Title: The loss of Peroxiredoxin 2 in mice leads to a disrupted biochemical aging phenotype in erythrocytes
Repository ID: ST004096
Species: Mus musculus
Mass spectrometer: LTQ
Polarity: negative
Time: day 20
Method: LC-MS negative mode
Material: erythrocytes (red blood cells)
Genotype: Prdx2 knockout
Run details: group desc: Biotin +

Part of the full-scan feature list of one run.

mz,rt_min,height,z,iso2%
362.4,5.63,3.1e4,-,-
764.4,5.63,2.9e4,-,-
416.3,5.63,2.4e4,-,-
179.1,5.63,1.9e4,-,-
650.7,5.63,1.8e4,-,-
430.9,5.63,1.6e4,-,-
750.5,5.63,1.5e4,-,-
412.3,5.63,1.5e4,-,-
848.1,5.63,1.3e4,-,-
180.2,5.63,1.2e4,-,-
532.3,5.64,2.7e4,1,-
862.0,5.64,1.8e4,-,-
407.3,5.64,1.3e4,-,-
602.2,5.64,1.7e5,1,-
601.2,5.64,5.6e4,-,-
875.6,5.64,2.9e4,-,-
328.6,5.64,2.6e4,-,-
821.2,5.64,2.1e4,-,-
283.3,5.65,5.4e6,1,3
567.0,5.65,1.9e5,1,-
566.4,5.65,7.9e4,-,-
809.1,5.65,2.4e4,-,-
600.2,5.65,1.6e4,-,-
819.5,5.65,1.3e4,-,-
778.6,5.66,1.4e4,1,-
372.7,5.66,1.4e4,-,-
856.0,5.67,1.1e5,1,-
855.4,5.67,2.2e4,-,-
311.4,5.67,1.9e4,-,-
330.6,5.67,1.8e4,-,-
834.4,5.68,1.1e5,1,-
843.2,5.68,2.7e4,-,-
862.4,5.68,1.4e4,-,-
441.4,5.69,1.7e4,-,-
309.4,5.69,1.7e4,-,-
452.3,5.69,1.3e4,-,-
496.8,5.70,5.7e4,1,-
496.3,5.70,3.4e4,-,-
453.3,5.70,3.4e4,1,13
514.7,5.70,2.3e4,1,-
469.2,5.70,1.9e4,-,-
808.0,5.70,4.7e4,-,-
405.5,5.70,1.7e4,-,-
379.3,5.70,1.3e4,-,-
219.2,5.72,1.5e5,1,-
355.3,5.73,1.9e4,1,-
776.5,5.73,1.3e4,-,-
842.1,5.73,5.5e4,-,-
334.6,5.73,2.9e4,1,-
106.1,5.73,2.5e4,-,-
333.5,5.73,2.3e4,-,-
478.3,5.74,2.6e4,-,-
269.3,5.74,1.9e4,-,-
158.3,5.75,1.3e4,-,-
528.3,5.76,2.2e4,1,-
293.2,5.76,2.2e4,1,-
339.4,5.76,2.0e4,-,-
627.3,5.76,1.5e4,1,-
497.7,5.76,1.5e4,1,-
171.2,5.77,2.2e4,-,-
620.6,5.77,1.4e4,-,-
446.4,5.78,4.3e4,-,-
245.3,5.78,3.2e4,1,-
763.3,5.78,1.8e4,-,-
443.3,5.78,1.5e4,-,-
106.4,5.78,4.8e4,-,-
761.6,5.78,1.4e4,-,-
392.5,5.78,1.2e4,-,-
172.3,5.79,3.3e4,-,-
738.5,5.79,2.1e4,1,-
406.5,5.79,1.9e4,-,-
299.4,5.79,1.7e4,-,-
331.3,5.80,1.1e5,-,-
777.0,5.80,4.0e4,1,-
763.0,5.80,2.6e4,-,-
773.6,5.80,1.3e4,-,-
478.3,5.81,3.8e4,1,13
710.9,5.81,1.7e4,1,-
135.1,5.82,1.8e4,-,-
774.7,5.82,1.6e4,1,-
834.5,5.83,3.0e4,-,-
760.6,5.83,2.4e4,-,-
594.0,5.84,1.4e4,1,-
862.3,5.84,1.3e4,1,-
184.1,5.85,3.8e4,-,-
812.4,5.85,2.9e4,-,-
564.6,5.85,1.7e4,1,-
403.4,5.85,6.5e4,1,-
459.4,5.85,1.3e4,-,-
350.6,5.86,7.5e4,1,-
759.6,5.86,3.5e4,-,-
649.7,5.86,1.6e4,-,-
173.0,5.87,7.2e4,-,-
349.6,5.87,1.9e4,-,-
810.4,5.87,1.8e5,1,-
648.6,5.88,3.0e4,-,-
838.3,5.88,1.4e4,1,-
876.6,5.88,1.4e4,-,-
872.9,5.88,1.3e4,-,-
788.4,5.89,1.6e4,-,-
345.3,5.90,2.3e5,-,-
874.6,5.90,5.0e4,-,-
885.2,5.90,1.3e4,-,-
841.6,5.90,1.3e4,-,-
789.5,5.90,2.6e4,-,-
311.4,5.91,1.0e5,1,-
445.4,5.92,1.1e5,-,-
873.6,5.92,5.2e4,-,-
106.3,5.92,4.1e4,-,-
124.1,5.93,5.4e4,-,-
473.8,5.93,3.0e4,1,-
822.2,5.93,2.0e4,-,-
837.1,5.94,2.0e4,-,-
836.1,5.97,5.2e4,-,-
717.5,5.97,2.7e4,-,-
647.7,5.97,1.8e4,-,-
560.6,5.97,1.3e4,-,-
517.5,5.97,1.8e4,-,-
151.1,5.97,1.8e4,-,-
367.4,5.98,2.1e4,-,-
346.4,5.99,6.2e4,-,-
885.5,5.99,5.8e4,1,25
480.3,6.00,7.8e4,1,8
556.0,6.00,2.7e4,1,-
541.4,6.00,2.4e4,-,-
569.9,6.01,2.9e4,1,-
555.6,6.01,2.8e4,-,-
542.0,6.01,2.3e4,1,-
884.9,6.01,1.5e4,-,-
859.3,6.01,1.3e4,-,-
397.4,6.01,1.2e4,-,-
646.6,6.03,3.2e4,-,-
832.5,6.04,1.5e5,-,-
187.2,6.04,1.3e4,-,-
165.1,6.04,5.6e4,-,-
166.1,6.05,2.4e4,-,-
137.1,6.05,1.3e4,-,-
106.0,6.06,1.5e4,-,-
119.1,6.06,1.4e4,-,-
186.1,6.06,4.8e4,-,-
113.1,6.06,2.3e4,-,-
791.5,6.09,1.7e4,-,-
396.4,6.09,1.3e4,-,-
397.0,6.09,2.7e4,1,-
885.1,6.10,1.8e4,-,-
718.6,6.10,1.6e4,-,-
396.8,6.10,1.3e4,-,-
559.5,6.11,2.9e4,-,-
762.6,6.11,1.3e4,-,-
804.7,6.11,1.2e4,-,-
691.5,6.11,1.2e4,-,-
831.1,6.11,3.2e4,-,-
834.0,6.12,5.4e4,-,-
884.1,6.12,2.8e4,-,-
660.8,6.12,1.7e4,-,-
381.4,6.12,1.3e4,-,-
790.6,6.13,2.2e4,-,-
185.1,6.14,3.4e4,-,-
836.3,6.14,1.6e4,-,-
832.0,6.15,2.9e5,1,-
792.4,6.15,1.2e4,1,-
883.6,6.16,1.3e4,-,-
164.1,6.16,2.7e4,-,-
818.2,6.19,1.1e5,1,-
465.4,6.19,5.1e4,1,14
870.2,6.21,1.6e4,-,-
834.7,6.22,2.0e4,-,-
183.1,6.23,2.7e4,-,-
831.7,6.25,9.5e4,-,-
764.5,6.25,4.6e4,1,20
409.4,6.26,1.4e5,1,7
167.1,6.26,1.4e4,-,-
854.3,6.27,5.1e4,1,17
228.9,6.30,2.5e4,-,-
145.0,6.30,1.5e5,1,-
159.1,6.30,4.0e4,-,-
242.6,6.30,1.3e4,-,-
106.4,6.33,2.4e4,-,-
161.1,6.35,2.1e4,-,-
213.2,6.36,8.2e5,1,-
190.3,6.37,4.2e4,1,-
258.9,6.37,1.4e4,1,-
253.4,6.37,5.9e4,-,-
163.2,6.37,2.5e4,-,-
254.4,6.38,1.7e5,-,-
215.2,6.38,1.4e4,-,-
252.5,6.39,1.6e4,-,-
158.3,6.48,3.6e4,-,-
133.2,6.67,4.4e4,-,-
121.1,6.90,8.6e4,-,-
101.3,6.90,5.7e4,-,-
105.2,6.90,5.0e4,-,-
102.3,6.90,4.7e4,-,-
103.3,6.90,4.7e4,-,-
122.3,6.90,2.3e4,-,-
104.3,6.90,1.9e4,-,-
119.2,6.90,1.5e4,-,-
146.1,6.90,1.4e4,-,-
127.2,6.90,1.3e4,-,-
122.4,7.02,2.0e4,-,-
